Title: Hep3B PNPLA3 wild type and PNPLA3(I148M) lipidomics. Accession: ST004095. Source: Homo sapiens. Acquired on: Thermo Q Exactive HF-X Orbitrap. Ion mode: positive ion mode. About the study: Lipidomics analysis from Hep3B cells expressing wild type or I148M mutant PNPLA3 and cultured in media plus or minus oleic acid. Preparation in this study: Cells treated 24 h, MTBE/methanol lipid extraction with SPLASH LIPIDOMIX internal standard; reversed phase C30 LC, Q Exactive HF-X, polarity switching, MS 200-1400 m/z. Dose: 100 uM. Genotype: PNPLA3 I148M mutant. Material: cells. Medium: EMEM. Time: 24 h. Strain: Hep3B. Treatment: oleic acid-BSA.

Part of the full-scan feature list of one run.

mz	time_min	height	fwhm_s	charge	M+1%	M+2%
1470.0517	10.84	9.9e6	6	1	114	35
755.5394	10.84	9.3e6	24	-	-	-
764.5221	10.86	3.6e8	6	1	50	12
700.5725	10.86	2.2e7	5	1	43	12
623.5030	10.86	1.2e7	7	1	47	12
1496.0684	10.87	1.6e7	8	1	94	52
729.5903	10.89	6.2e7	11	1	49	12
1554.0540	10.89	1.1e7	5	1	91	52
790.5378	10.96	7.8e8	9	1	51	14
1580.0687	10.96	3.3e7	6	1	98	50
649.5188	10.96	2.3e7	8	1	50	28
1522.0843	10.97	3.9e7	9	1	87	45
928.5906	10.99	9.9e6	6	1	50	-
732.5535	11.05	2.0e9	19	1	45	11
1464.0997	11.05	3.7e7	12	1	98	48
754.5357	11.05	2.0e7	23	-	-	-
782.5689	11.06	5.5e8	11	1	47	14
1514.1149	11.06	2.0e7	9	1	91	-
1492.1226	11.06	1.4e7	17	-	-	-
690.5067	11.12	3.5e7	12	1	40	-
1490.1154	11.15	2.8e7	16	1	94	-
1540.1310	11.15	1.9e7	11	1	94	42
808.5846	11.18	5.5e8	12	1	53	14
836.5432	11.18	8.6e7	9	1	56	16
603.5343	11.19	7.9e7	6	1	43	11
863.5635	11.19	2.8e7	7	1	55	14
1566.1463	11.19	1.4e7	10	1	99	45
880.5904	11.21	7.1e7	7	1	54	16
758.5691	11.24	1.4e9	25	1	48	12
705.5900	11.24	6.7e7	11	1	41	11
1516.1292	11.24	2.1e7	17	1	95	53
740.5220	11.25	3.3e8	8	1	45	12
1498.0844	11.25	1.9e7	7	1	78	41
599.5031	11.25	1.7e7	7	1	50	-
762.5277	11.28	6.1e7	11	1	43	12
930.6060	11.29	1.0e7	6	1	52	18
904.5904	11.34	2.8e8	6	1	52	17
627.5343	11.34	2.2e8	6	1	44	10
887.5639	11.34	9.7e7	6	1	51	16
834.6000	11.34	3.2e7	17	1	49	14
766.5374	11.35	6.5e8	10	1	48	13
1653.0954	11.35	2.6e7	7	1	105	54
1524.1001	11.37	1.5e7	12	1	105	49
625.5188	11.38	2.7e7	9	1	50	-
1532.0686	11.38	2.0e7	8	1	86	52
577.5188	11.42	3.2e7	10	1	46	12
788.5433	11.44	1.3e8	10	1	46	12
792.5524	11.45	1.2e8	7	1	51	13
785.5880	11.47	3.1e8	16	1	28	-
716.5222	11.47	8.6e7	12	1	45	12
663.4533	11.47	1.8e7	16	1	41	11
680.4798	11.48	9.6e6	12	1	41	13
784.5847	11.51	6.6e8	16	-	-	-
787.5939	11.51	1.8e7	15	1	16	-
806.5668	11.53	1.6e7	26	1	56	-
603.5344	11.56	3.2e7	12	1	44	10
717.5894	11.56	2.3e7	14	1	45	13
812.5431	11.57	1.1e8	9	1	51	14
792.5758	11.57	1.4e7	5	1	45	-
742.5379	11.59	2.3e8	8	1	47	12
601.5187	11.59	1.3e7	8	1	52	-
748.5273	11.63	2.1e7	7	1	50	16
838.5586	11.66	4.0e7	10	1	49	15
796.5844	11.66	9.1e6	11	1	46	-
720.5535	11.69	1.3e8	11	1	46	11
774.5430	11.69	1.0e7	10	-	-	-
778.5379	11.72	1.6e7	8	1	49	-
754.5361	11.72	9.5e6	14	1	43	-
753.6130	11.75	7.6e8	15	1	45	12
752.6069	11.78	4.9e7	15	-	-	-
746.5694	11.82	3.1e8	19	1	47	12
775.5946	11.82	2.5e7	22	1	41	-
711.5659	11.86	2.1e7	8	1	39	10
742.5380	11.91	5.9e7	12	1	45	13
704.5221	11.92	1.6e7	11	1	41	-
766.5381	11.95	1.1e8	8	1	47	-
906.6061	11.95	2.6e7	6	1	49	17
889.5795	11.95	9.5e6	6	1	59	18
810.6000	11.97	1.3e8	20	1	51	15
629.5500	11.97	2.5e7	6	1	45	12
772.5847	11.99	2.0e8	19	1	49	13
792.5531	11.99	3.4e7	10	1	50	-
768.5528	12.01	1.3e8	9	1	50	13
730.5378	12.05	4.1e7	9	1	48	-
796.5843	12.05	2.1e7	15	1	44	-
724.5275	12.05	1.1e7	8	1	52	14
520.5086	12.10	9.3e7	7	1	37	8
538.5191	12.10	7.5e7	7	1	39	7
780.5524	12.10	1.6e7	13	1	51	-
792.5899	12.10	1.0e7	19	-	-	-
754.5377	12.11	7.0e7	8	1	47	13
560.5009	12.11	2.9e7	8	1	37	8
1098.0128	12.11	1.6e7	6	1	68	26
750.5432	12.12	1.4e7	9	1	48	10
814.5588	12.20	4.3e7	10	1	52	15
701.6187	12.29	1.6e7	32	1	45	-
798.6000	12.31	1.5e7	13	1	52	-
860.6157	12.38	3.6e7	5	1	55	-
794.6055	12.38	1.6e7	8	1	53	10
768.5898	12.38	1.0e7	10	1	44	13
731.6059	12.39	1.5e8	6	1	46	12
836.6150	12.39	1.0e8	6	1	48	14
834.6001	12.39	7.5e7	4	1	56	-
756.5513	12.39	2.3e7	4	1	44	-
1468.1307	12.42	1.6e7	4	1	94	53
734.5690	12.43	1.3e9	6	1	46	12
1494.1463	12.45	6.2e7	6	1	84	50
782.5662	12.45	2.1e7	15	-	-	-
760.6479	12.46	2.0e7	13	1	44	-
862.6298	12.46	1.5e7	13	1	65	22
760.5846	12.49	3.9e9	12	1	47	12
754.4851	12.49	1.4e7	10	-	-	-
766.7583	12.49	1.4e7	11	-	-	-
783.5702	12.49	9.4e6	14	-	-	-
1520.1623	12.51	1.5e8	10	1	96	49
818.5690	12.51	2.6e7	9	1	57	-
760.5203	12.52	2.0e7	10	-	-	-
792.5529	12.56	1.2e8	7	1	48	14
1552.1311	12.56	1.6e7	7	1	91	51
1546.1776	12.61	8.4e7	10	1	94	50
786.5321	12.64	1.8e7	13	1	45	-
1572.1935	12.65	9.1e7	10	1	91	50
786.6002	12.66	3.3e9	14	1	49	14
793.0952	12.66	9.7e6	8	-	-	-
808.5823	12.68	1.9e7	12	1	45	-
780.1853	12.68	1.0e7	8	-	-	-
820.5848	12.71	1.2e7	9	1	49	-
1478.1160	12.71	9.2e6	11	1	98	49
1504.1309	12.72	3.4e7	10	1	91	45
718.5376	12.74	3.2e8	10	1	46	12
577.5186	12.74	2.7e7	10	1	42	12
1462.0838	12.78	1.6e7	8	1	78	49
836.6157	12.79	2.3e7	33	1	52	-
1530.1463	12.82	4.6e7	10	1	92	50
744.5533	12.85	1.5e9	9	1	46	12
1488.0994	12.85	9.8e7	7	1	86	45
603.5341	12.85	9.6e7	9	1	47	-
766.5351	12.85	1.2e7	10	1	63	-
810.5999	12.91	1.1e8	21	1	51	-
1512.0995	12.92	3.8e7	7	1	92	47
983.8740	12.92	2.4e7	10	1	68	27
816.5751	12.92	1.3e7	25	1	49	15
1554.1466	12.95	2.1e7	10	1	87	54
768.5533	12.98	1.1e9	8	1	47	13
1536.0998	12.98	6.0e7	6	1	98	54
1528.1305	12.98	1.1e7	9	1	80	-
1558.0988	12.98	1.0e7	8	1	111	62
627.5342	12.99	5.2e7	9	1	44	11
820.5844	13.02	9.4e6	7	1	57	20
790.5599	13.04	8.5e7	15	1	48	13
605.5500	13.04	1.3e7	13	1	42	-
794.5683	13.05	8.2e7	8	1	52	15
812.6156	13.11	7.3e7	48	1	48	14
684.5558	13.11	2.5e7	9	1	47	11
808.5824	13.27	3.0e7	24	1	49	-
782.5672	13.27	2.0e7	27	1	43	-
758.2217	13.27	1.0e7	13	-	-	-
776.5587	13.35	1.7e7	8	1	47	18
589.4799	13.46	1.8e7	8	1	42	8
584.5246	13.46	1.1e7	8	1	42	8
748.5849	13.53	5.6e7	17	1	46	12
634.5402	13.53	1.0e7	7	1	40	13
639.4956	13.53	9.0e6	9	1	48	10
681.4850	13.54	1.1e7	9	1	47	15
796.5836	13.56	2.7e7	13	1	51	16
660.5559	13.57	5.4e7	7	1	46	12
665.5112	13.57	3.2e7	9	1	42	13
758.5693	13.57	2.7e7	12	1	45	-
794.5689	13.58	2.3e7	8	1	52	-
718.5740	13.58	2.0e7	19	-	-	-
732.5535	13.60	4.8e7	10	1	46	-
776.6068	13.60	2.0e7	24	-	-	-
770.5694	13.62	1.5e8	8	1	47	13
774.6006	13.65	1.6e8	23	1	48	-
800.6160	13.65	5.3e7	19	1	50	13
838.6315	13.66	2.7e7	20	1	53	17
744.5898	13.66	2.1e7	21	1	47	-
691.5270	13.66	9.6e6	6	1	51	13
686.5718	13.67	2.0e7	7	1	51	13
610.5404	13.70	3.8e7	7	1	40	10
615.4958	13.70	3.3e7	8	1	41	9
339.2892	13.70	1.4e7	7	1	22	4
631.4697	13.70	1.2e7	8	1	42	15
311.2578	13.70	9.3e6	12	1	21	-
1208.0026	13.72	1.4e7	7	1	82	34
822.5987	13.75	1.1e7	10	1	55	-
752.5589	13.76	1.6e7	8	1	47	11
864.6476	13.79	1.5e7	21	1	52	16
782.5686	13.81	2.0e7	8	1	45	-
548.5401	13.85	1.5e7	7	1	37	-
566.5505	13.85	1.4e7	7	1	37	9
636.5561	13.91	2.7e7	7	1	47	10
641.5114	13.91	2.6e7	7	1	44	11
657.4853	13.91	9.0e6	7	1	43	13
720.5897	13.98	1.5e7	25	1	47	-
746.6054	14.01	4.1e7	26	1	48	11
796.5846	14.05	4.3e7	8	1	51	15
846.6003	14.08	1.6e7	7	1	52	-
770.5693	14.13	6.0e7	7	1	49	-
785.6529	14.19	4.5e7	11	1	51	13
